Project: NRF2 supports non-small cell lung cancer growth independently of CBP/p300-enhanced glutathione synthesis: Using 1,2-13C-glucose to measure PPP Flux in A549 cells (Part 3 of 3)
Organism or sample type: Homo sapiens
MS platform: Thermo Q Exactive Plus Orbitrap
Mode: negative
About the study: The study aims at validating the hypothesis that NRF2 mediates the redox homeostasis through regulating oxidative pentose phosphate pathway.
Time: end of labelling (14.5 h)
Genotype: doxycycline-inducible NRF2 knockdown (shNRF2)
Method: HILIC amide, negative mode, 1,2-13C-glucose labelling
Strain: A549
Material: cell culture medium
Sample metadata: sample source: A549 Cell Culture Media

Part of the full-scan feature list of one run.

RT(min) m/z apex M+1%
5.12 381.734 1.1e5 55
5.12 410.585 1.2e5 -
5.12 194.914 1.1e5 -
5.13 125.899 2.6e5 -
5.15 114.934 1.5e6 -
5.15 116.923 2.3e5 -
5.15 310.849 1.7e5 -
5.15 382.394 1.2e5 -
5.15 116.968 2.5e5 -
5.15 60.031 1.7e5 -
5.15 155.062 1.3e5 -
5.15 311.049 1.2e5 -
5.16 420.903 1.8e5 -
5.16 125.899 2.5e5 -
5.17 279.000 1.2e5 -
5.17 287.912 1.1e5 -
5.17 116.886 2.3e5 -
5.18 271.798 1.2e5 -
5.19 155.007 1.2e5 -
5.19 137.026 1.2e5 -
5.19 132.922 7.0e5 -
5.19 194.914 1.1e5 -
5.19 394.057 1.0e5 -
5.20 125.899 2.3e5 -
5.21 116.923 2.0e5 -
5.21 384.060 1.2e5 -
5.21 250.361 2.9e5 -
5.21 99.924 2.6e5 -
5.21 209.934 2.1e5 -
5.22 237.030 1.1e5 -
5.23 125.899 2.5e5 -
5.24 99.924 2.7e5 -
5.24 76.969 1.7e5 -
5.25 109.941 1.1e5 -
5.25 114.934 1.4e6 -
5.25 94.979 1.4e6 -
5.25 132.922 6.9e5 -
5.25 62.003 2.4e5 -
5.25 116.968 2.2e5 -
5.25 60.031 1.6e5 -
5.25 155.063 1.3e5 -
5.25 194.914 1.2e5 -
5.25 304.928 1.1e5 -
5.25 125.899 2.4e5 -
5.26 116.923 2.1e5 -
5.26 139.937 1.5e5 -
5.26 128.034 1.1e5 -
5.26 116.933 5.9e5 -
5.26 518.752 1.3e5 62
5.27 310.648 1.9e5 -
5.27 94.979 1.4e6 -
5.27 116.886 2.1e5 -
5.28 250.982 3.6e5 -
5.29 155.007 1.2e5 -
5.29 137.939 9.3e5 -
5.29 217.011 1.9e5 -
5.29 283.538 1.1e5 -
5.30 94.979 1.4e6 -
5.30 154.993 2.0e5 -
5.30 116.923 1.9e5 -
5.30 116.924 1.7e5 -
5.31 65.013 1.3e6 -
5.31 99.925 3.3e5 -
5.31 256.961 4.1e5 -
5.32 116.968 2.1e5 -
5.32 169.877 2.0e5 -
5.32 316.982 1.5e5 -
5.32 336.899 1.4e5 -
5.32 155.063 1.2e5 -
5.32 306.452 1.2e5 -
5.32 137.026 1.1e5 -
5.33 310.902 5.6e5 -
5.34 383.819 2.0e5 -
5.35 226.875 1.2e5 -
5.36 348.043 2.6e5 -
5.37 132.922 5.6e5 -
5.37 237.030 1.1e5 -
5.37 371.058 1.0e5 -
5.37 94.979 1.3e6 -
5.37 125.899 2.5e5 -
5.37 234.921 1.6e5 -
5.38 313.931 1.2e6 -
5.38 303.013 1.6e5 -
5.38 283.046 2.1e5 -
5.38 155.063 1.3e5 -
5.38 297.153 1.2e5 -
5.39 116.968 2.1e5 -
5.39 137.026 1.2e5 -
5.39 120.021 2.9e5 -
5.39 116.923 1.9e5 -
5.40 76.969 1.5e5 -
5.41 61.971 2.4e5 -
5.41 355.978 2.3e5 -
5.41 120.021 2.9e5 -
5.41 154.938 1.1e5 -
5.42 155.007 1.3e5 -
5.42 385.058 1.1e5 -
5.42 388.812 2.8e5 -
5.43 94.979 1.5e6 -
5.44 293.536 1.0e5 -
